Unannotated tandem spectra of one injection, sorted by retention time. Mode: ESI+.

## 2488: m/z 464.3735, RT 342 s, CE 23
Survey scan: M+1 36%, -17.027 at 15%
59.9431 = 764
184.0732 = 932
346.2166 = 999

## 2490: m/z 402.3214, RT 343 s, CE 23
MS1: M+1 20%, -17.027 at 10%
58.9055 = 559
88.9778 = 553
154.1310 = 570
166.8355 = 539
168.1774 = 535
181.9007 = 577
202.0895 = 999
228.9688 = 721
370.7402 = 520

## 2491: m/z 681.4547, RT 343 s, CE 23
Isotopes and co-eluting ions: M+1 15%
152.8687 = 819
198.7384 = 998
205.2004 = 751
220.3750 = 855
220.5984 = 919
624.3477 = 999

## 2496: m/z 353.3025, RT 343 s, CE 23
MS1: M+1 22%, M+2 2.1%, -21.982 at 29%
353.3025 = 999

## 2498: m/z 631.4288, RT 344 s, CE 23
202.0894 = 999
248.7580 = 739
528.9385 = 616
579.4724 = 636
616.2047 = 645

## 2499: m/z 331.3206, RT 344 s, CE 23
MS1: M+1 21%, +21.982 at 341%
106.9292 = 984
256.2391 = 935
260.9724 = 927
267.0658 = 804
270.0481 = 999
270.7161 = 890
286.1694 = 916

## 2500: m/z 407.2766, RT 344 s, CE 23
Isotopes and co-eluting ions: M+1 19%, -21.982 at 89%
57.8880 = 46
136.1579 = 44
166.8242 = 53
202.0896 = 72
363.2870 = 308
407.2782 = 999

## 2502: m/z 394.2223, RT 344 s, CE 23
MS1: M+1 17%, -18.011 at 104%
55.9738 = 951
240.9132 = 999

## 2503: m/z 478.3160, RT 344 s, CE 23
66.0913 = 861
74.0151 = 744
161.8745 = 919
192.9323 = 792
325.7762 = 948
395.9357 = 858
475.2336 = 999

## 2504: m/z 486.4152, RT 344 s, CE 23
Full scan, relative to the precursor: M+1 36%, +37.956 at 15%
51.9328 = 575
80.0895 = 657
120.0468 = 532
167.0594 = 511
167.8625 = 491
202.0896 = 999
317.1242 = 654
423.7064 = 587
469.1818 = 826
482.2055 = 597

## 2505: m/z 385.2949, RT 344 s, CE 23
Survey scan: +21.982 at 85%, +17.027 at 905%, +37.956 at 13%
57.0698 = 52
71.0855 = 55
81.0700 = 37
83.0854 = 33
95.0854 = 43
97.1012 = 28
109.1012 = 24
138.8851 = 18
140.0898 = 18
257.2963 = 19
267.2670 = 21
293.2027 = 17
305.7562 = 18
341.3048 = 43
385.2945 = 999

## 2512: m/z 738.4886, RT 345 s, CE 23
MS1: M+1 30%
196.1120 = 553
229.1436 = 999
262.0287 = 533
341.0529 = 665
446.7156 = 572
451.0436 = 661
502.9192 = 586

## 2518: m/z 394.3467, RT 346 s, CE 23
53.0020 = 16
112.0104 = 17
152.1305 = 16
304.3551 = 16
319.0728 = 16
323.7215 = 15
394.3468 = 999

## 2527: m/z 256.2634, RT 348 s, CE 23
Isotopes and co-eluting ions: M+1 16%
256.2632 = 999

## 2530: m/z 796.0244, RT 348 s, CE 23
159.9897 = 203
183.1744 = 356
184.0727 = 999
215.8772 = 201
229.1439 = 301
273.2288 = 234
307.7484 = 275
381.4311 = 212
443.2636 = 228
670.9909 = 222
728.1505 = 193

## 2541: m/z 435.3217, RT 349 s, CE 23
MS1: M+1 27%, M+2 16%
202.0894 = 868
228.9612 = 999
228.9731 = 550

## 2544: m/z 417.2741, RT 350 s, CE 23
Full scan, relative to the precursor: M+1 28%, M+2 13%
54.0217 = 444
60.8909 = 448
130.0834 = 519
144.9779 = 463
182.8542 = 486
228.9667 = 999

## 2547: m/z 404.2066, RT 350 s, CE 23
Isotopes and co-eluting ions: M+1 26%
50.0254 = 999
53.9706 = 974
88.9781 = 983
128.1272 = 738
160.8888 = 894
163.2061 = 751
279.8812 = 910

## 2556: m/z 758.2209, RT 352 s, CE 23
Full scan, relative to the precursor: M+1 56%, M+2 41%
116.8574 = 42
131.0823 = 42
149.0450 = 100
167.0558 = 120
184.0734 = 436
221.0847 = 156
225.0433 = 113
228.9671 = 62
239.0950 = 242
281.0511 = 314
295.1032 = 51
299.0616 = 999
319.3875 = 41
341.0185 = 108
355.0697 = 430
359.0280 = 347
369.1238 = 56
402.0244 = 46
415.0367 = 515
429.0889 = 715
503.1078 = 453
758.2203 = 56

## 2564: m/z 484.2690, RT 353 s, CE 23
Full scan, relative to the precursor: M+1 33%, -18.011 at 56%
58.0622 = 68
89.8918 = 66
108.1222 = 65
111.9878 = 70
133.0858 = 89
258.8089 = 72
448.1053 = 77
467.3547 = 88
482.4135 = 67
484.2747 = 999

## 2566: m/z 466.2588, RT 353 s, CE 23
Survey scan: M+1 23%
90.1166 = 787
122.9497 = 707
186.9150 = 719
228.9701 = 893
313.9332 = 999

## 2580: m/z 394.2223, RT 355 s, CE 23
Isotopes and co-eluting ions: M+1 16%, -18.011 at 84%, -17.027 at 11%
131.0252 = 903
207.8309 = 999
212.2377 = 799

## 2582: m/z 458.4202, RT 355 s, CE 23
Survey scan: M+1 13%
60.0751 = 426
69.9557 = 539
71.0407 = 454
90.9769 = 999
97.9316 = 430
131.1678 = 420
153.0040 = 520
201.0353 = 427
228.9720 = 669
259.0840 = 464
260.1564 = 512
290.0214 = 450
329.2439 = 691
416.4592 = 455

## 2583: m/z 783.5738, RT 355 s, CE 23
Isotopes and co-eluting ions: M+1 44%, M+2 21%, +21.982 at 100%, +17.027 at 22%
89.0490 = 168
141.0884 = 178
184.0731 = 999
253.7914 = 164
264.9715 = 165
345.1080 = 164
367.2495 = 192
438.9540 = 165
554.4222 = 170

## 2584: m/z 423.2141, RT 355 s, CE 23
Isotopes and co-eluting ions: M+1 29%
73.9428 = 15
88.0543 = 13
105.8909 = 14
117.9696 = 14
127.9682 = 14
281.9277 = 19
423.2137 = 999

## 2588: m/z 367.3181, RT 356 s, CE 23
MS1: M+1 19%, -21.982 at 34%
228.9635 = 6
367.3180 = 999

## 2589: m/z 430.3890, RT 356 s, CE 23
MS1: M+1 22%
52.9606 = 199
73.0468 = 185
293.1537 = 191
359.0309 = 198
360.0278 = 999
378.4351 = 190
390.1296 = 191
430.3894 = 283

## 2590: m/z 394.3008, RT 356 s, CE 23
226.1024 = 15
266.0784 = 16
394.3005 = 999

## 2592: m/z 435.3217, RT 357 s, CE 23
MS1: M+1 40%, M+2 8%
52.8948 = 919
111.8628 = 929
157.0948 = 903
300.9666 = 999

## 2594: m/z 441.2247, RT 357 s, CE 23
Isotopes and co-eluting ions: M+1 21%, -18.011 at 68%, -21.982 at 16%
55.0110 = 9
153.9890 = 9
203.0853 = 9
364.1604 = 10
389.7418 = 11
412.3291 = 10
424.4637 = 12
441.2246 = 999

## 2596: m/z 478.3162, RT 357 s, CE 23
63.4616 = 917
67.6488 = 963
69.2058 = 909
71.3705 = 893
122.9048 = 810
148.3909 = 818
149.5954 = 876
199.4038 = 999
227.9424 = 874
404.8372 = 912

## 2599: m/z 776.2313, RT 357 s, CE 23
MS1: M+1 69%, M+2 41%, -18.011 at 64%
92.0075 = 85
149.0451 = 100
149.1327 = 71
184.0734 = 999
202.0892 = 82
223.0642 = 178
228.9663 = 105
281.0516 = 120
299.0622 = 172
355.0695 = 793
359.0295 = 154
371.1017 = 470
429.0893 = 436
445.1214 = 120
591.5376 = 164
703.2830 = 79
757.5521 = 102

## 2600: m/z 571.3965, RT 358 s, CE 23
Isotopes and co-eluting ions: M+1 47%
93.8906 = 12
120.0156 = 13
122.0991 = 14
215.9073 = 13
249.9637 = 13
290.2822 = 12
295.0744 = 13
323.0581 = 12
332.7018 = 13
438.7847 = 12
571.3959 = 999

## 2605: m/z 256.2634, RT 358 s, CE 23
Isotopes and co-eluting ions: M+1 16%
256.2632 = 999

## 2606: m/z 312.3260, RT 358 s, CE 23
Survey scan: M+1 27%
228.9709 = 9
312.3259 = 999

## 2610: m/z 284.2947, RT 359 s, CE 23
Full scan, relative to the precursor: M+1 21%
284.2944 = 999

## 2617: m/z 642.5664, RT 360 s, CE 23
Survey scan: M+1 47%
76.0604 = 485
102.1278 = 915
147.0406 = 598
153.9389 = 563
173.0730 = 579
184.0741 = 832
191.1074 = 592
202.0895 = 999
217.1704 = 550
228.9707 = 578
312.2087 = 612
319.8759 = 620
325.1805 = 654

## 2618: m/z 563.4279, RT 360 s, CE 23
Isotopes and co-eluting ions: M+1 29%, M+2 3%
563.4274 = 999

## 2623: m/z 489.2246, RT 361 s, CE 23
127.9848 = 14
202.0894 = 29
228.9655 = 16
233.1705 = 17
252.8572 = 16
321.1252 = 16
377.1875 = 586
400.9865 = 28
433.2499 = 695
489.2252 = 999

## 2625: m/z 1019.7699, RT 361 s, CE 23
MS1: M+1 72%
133.0860 = 664
225.8289 = 367
228.9606 = 430
240.2068 = 339
277.2157 = 414
325.0248 = 479
412.4321 = 378
685.1198 = 411
735.4904 = 999

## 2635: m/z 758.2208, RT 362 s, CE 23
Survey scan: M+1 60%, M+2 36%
124.0961 = 41
133.9561 = 47
149.0453 = 180
167.0554 = 65
184.0733 = 700
221.0840 = 226
225.0437 = 115
236.8436 = 46
239.0953 = 156
281.0510 = 400
283.2005 = 40
295.1035 = 131
299.0619 = 999
341.0183 = 159
355.0702 = 497
359.0284 = 440
415.0372 = 596
429.0886 = 680
439.8513 = 41
503.1071 = 634
579.1218 = 54
614.0798 = 47
629.0261 = 44
638.4904 = 46
758.2202 = 72

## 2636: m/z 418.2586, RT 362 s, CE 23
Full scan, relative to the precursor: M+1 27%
66.9981 = 999
113.1099 = 968
189.8989 = 943
276.8979 = 911

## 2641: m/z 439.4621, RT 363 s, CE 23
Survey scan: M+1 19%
103.0861 = 727
105.1160 = 800
141.9496 = 669
152.1462 = 725
169.9366 = 742
212.1134 = 702
228.9628 = 999
283.1282 = 784
367.8482 = 709

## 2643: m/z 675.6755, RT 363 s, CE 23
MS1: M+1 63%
169.0804 = 418
184.0737 = 999
200.0680 = 453
202.0895 = 838
228.9679 = 611
360.2670 = 477
422.4574 = 392
460.2746 = 452
489.8698 = 487
598.3157 = 502

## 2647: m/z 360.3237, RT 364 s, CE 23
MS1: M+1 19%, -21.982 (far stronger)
228.9689 = 6
360.3235 = 999

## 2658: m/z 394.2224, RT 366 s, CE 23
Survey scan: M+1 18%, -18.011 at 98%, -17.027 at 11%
66.9489 = 568
161.0681 = 544
202.0893 = 999
333.8854 = 539
346.3135 = 538

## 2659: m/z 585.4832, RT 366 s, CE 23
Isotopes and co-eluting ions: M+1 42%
89.9525 = 999
93.9229 = 789
110.1350 = 769
170.1136 = 800
171.1845 = 843
209.8759 = 710
377.1665 = 860
433.2464 = 918
448.4384 = 916

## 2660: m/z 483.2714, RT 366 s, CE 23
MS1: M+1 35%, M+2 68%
54.9197 = 895
60.9078 = 793
192.2200 = 732
222.1607 = 879
331.1010 = 999

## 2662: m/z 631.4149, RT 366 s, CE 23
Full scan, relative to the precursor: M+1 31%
102.9267 = 373
102.9668 = 318
133.0859 = 381
546.0339 = 386
563.4258 = 999

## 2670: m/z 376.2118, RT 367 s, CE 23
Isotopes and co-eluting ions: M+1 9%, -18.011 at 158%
73.0700 = 823
133.8817 = 999
297.9288 = 929
376.2142 = 975

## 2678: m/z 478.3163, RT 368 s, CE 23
205.2026 = 499
228.9638 = 999
408.7389 = 564
450.1857 = 650

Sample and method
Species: Homo sapiens
Instrument: Thermo Orbitrap Exploris 240
Treatment: HCMV infection (TB40/E-GFP)
Time: 24 hours post infection
Strain: HFF-hTERT fibroblasts
Material: cultured fibroblast cells
Title: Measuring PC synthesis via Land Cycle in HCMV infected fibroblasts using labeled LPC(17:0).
